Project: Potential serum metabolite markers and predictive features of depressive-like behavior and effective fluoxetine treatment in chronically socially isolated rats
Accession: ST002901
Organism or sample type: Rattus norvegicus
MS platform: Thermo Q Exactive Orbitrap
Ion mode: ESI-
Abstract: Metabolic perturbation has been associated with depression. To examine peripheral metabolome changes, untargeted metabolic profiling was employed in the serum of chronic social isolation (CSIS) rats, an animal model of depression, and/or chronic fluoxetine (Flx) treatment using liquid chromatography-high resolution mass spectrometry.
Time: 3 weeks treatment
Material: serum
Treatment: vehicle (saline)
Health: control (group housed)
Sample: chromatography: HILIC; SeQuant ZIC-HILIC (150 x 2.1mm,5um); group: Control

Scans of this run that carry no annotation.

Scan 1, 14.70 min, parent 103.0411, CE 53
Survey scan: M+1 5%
75.246=1.00

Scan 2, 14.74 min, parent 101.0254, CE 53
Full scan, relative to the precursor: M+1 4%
59.014=0.37
63.945=0.27
73.030=1.00

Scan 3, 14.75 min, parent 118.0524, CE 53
54.990=0.39
74.025=1.00
91.976=0.46
98.864=0.55

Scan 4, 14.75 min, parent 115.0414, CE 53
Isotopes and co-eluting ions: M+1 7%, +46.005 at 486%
55.708=0.86
58.705=0.96
80.327=1.00
105.388=0.93

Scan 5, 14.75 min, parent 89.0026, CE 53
71.014=1.00
87.009=0.76

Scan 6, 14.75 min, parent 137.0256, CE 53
79.037=0.18
93.036=1.00
128.084=0.20

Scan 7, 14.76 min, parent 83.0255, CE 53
50.341=0.47
50.996=0.37
61.980=0.42
62.307=0.45
68.291=0.46
70.455=0.46
83.025=1.00

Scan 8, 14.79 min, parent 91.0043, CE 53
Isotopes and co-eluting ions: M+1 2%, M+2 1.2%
79.793=1.00

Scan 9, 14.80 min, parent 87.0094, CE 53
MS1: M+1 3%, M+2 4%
87.009=1.00

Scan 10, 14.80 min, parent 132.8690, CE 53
68.662=0.09
73.329=0.11
111.281=0.11
116.325=0.11
132.869=1.00

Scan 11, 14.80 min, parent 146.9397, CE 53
56.895=0.05
61.988=1.00
85.071=0.06
89.025=0.10
91.974=0.08
142.189=0.06

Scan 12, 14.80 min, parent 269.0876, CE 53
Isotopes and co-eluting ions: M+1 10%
52.911=0.62
53.017=0.47
89.025=1.00
137.011=0.67

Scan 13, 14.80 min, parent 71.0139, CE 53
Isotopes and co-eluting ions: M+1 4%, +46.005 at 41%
51.267=0.57
71.014=1.00

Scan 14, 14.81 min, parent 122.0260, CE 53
52.937=0.64
55.538=0.71
57.931=0.64
63.839=0.70
67.328=0.56
71.351=0.80
79.842=0.66
122.026=1.00

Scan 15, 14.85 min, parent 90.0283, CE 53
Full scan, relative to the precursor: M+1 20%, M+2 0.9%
53.170=0.03
53.644=0.03
60.453=0.03
90.029=1.00

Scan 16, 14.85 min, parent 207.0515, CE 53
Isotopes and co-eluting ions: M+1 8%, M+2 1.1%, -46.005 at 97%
83.232=0.89
177.500=0.92
181.951=1.00

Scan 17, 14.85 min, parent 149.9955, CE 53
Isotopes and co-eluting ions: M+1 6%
59.790=0.72
62.009=0.68
65.599=0.56
82.426=0.60
85.023=0.59
86.574=0.63
101.392=0.60
110.256=0.74
130.191=0.79
149.996=1.00

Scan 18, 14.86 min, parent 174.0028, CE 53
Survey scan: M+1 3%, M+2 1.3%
61.988=1.00
74.002=0.04
90.965=0.04
150.848=0.05
156.101=0.05
168.105=0.04

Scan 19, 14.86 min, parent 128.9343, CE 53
50.981=0.66
51.170=0.63
52.996=0.71
57.217=0.74
73.694=0.83
83.553=0.76
91.976=1.00
101.465=0.87

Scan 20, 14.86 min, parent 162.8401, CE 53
80.559=0.49
111.908=0.52
126.040=0.50
162.841=1.00

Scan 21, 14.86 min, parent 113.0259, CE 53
59.513=0.22
66.236=0.18
67.729=0.22
68.996=1.00
79.540=0.22
86.129=0.22
88.282=0.23
103.275=0.21
110.887=0.23

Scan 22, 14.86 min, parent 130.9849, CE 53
55.063=0.29
74.994=0.41
85.067=0.98
102.990=1.00

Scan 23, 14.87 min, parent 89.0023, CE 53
71.014=1.00
72.993=0.17
87.009=0.72

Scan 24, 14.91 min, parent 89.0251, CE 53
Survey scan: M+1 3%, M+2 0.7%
71.014=0.03
87.010=0.02
89.025=1.00

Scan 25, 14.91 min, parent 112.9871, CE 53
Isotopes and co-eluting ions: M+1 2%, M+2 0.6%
54.207=0.13
62.826=0.15
68.996=1.00
88.679=0.17

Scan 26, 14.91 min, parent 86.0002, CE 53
50.573=0.37
51.343=0.35
52.246=0.38
55.456=0.38
56.548=0.40
63.676=0.38
77.951=0.43
82.794=0.46
86.000=1.00

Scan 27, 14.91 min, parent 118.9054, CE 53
57.827=0.93
63.916=0.76
64.171=0.90
77.572=0.83
91.978=1.00

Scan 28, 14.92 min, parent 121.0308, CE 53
52.409=0.21
53.142=0.22
59.699=0.24
64.894=0.24
68.370=0.24
96.623=0.26
114.350=0.28
121.031=1.00

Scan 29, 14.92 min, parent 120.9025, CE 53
71.146=0.98
77.085=0.94
77.512=0.95
95.783=1.00

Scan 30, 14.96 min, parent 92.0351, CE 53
92.035=1.00

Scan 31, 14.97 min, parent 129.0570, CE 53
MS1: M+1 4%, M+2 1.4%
74.994=0.58
75.882=0.39
85.066=0.84
96.979=0.40
102.990=1.00

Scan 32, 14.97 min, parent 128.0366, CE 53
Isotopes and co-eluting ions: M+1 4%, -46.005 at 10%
52.465=0.35
71.375=0.38
103.280=0.44
128.037=1.00

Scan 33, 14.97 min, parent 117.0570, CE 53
73.029=0.44
96.877=0.40
99.927=1.00
110.904=0.39
117.057=0.52

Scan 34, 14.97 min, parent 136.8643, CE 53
52.920=0.20
87.959=0.24
93.036=1.00
132.980=0.23
136.864=0.93

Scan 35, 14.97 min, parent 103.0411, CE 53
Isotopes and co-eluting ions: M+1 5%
50.733=0.67
52.799=0.69
57.412=0.65
64.584=0.77
71.438=0.81
74.025=1.00
74.240=0.99
79.113=0.73

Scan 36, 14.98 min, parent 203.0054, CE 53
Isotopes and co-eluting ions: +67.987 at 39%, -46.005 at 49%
52.073=0.49
53.935=0.46
55.035=0.42
60.073=0.36
129.006=1.00
172.212=0.53

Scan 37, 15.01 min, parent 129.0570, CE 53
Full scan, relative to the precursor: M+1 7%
53.460=0.79
64.724=0.87
80.100=0.77
91.103=0.88
95.914=1.00

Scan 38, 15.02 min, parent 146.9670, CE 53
58.958=0.04
61.988=1.00
86.867=0.05
89.025=0.09
91.975=0.05

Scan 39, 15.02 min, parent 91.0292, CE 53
50.685=0.30
55.743=0.28
64.558=0.31
74.453=0.28
79.055=0.30
91.029=1.00

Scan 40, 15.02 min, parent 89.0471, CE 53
71.014=1.00
87.009=0.75
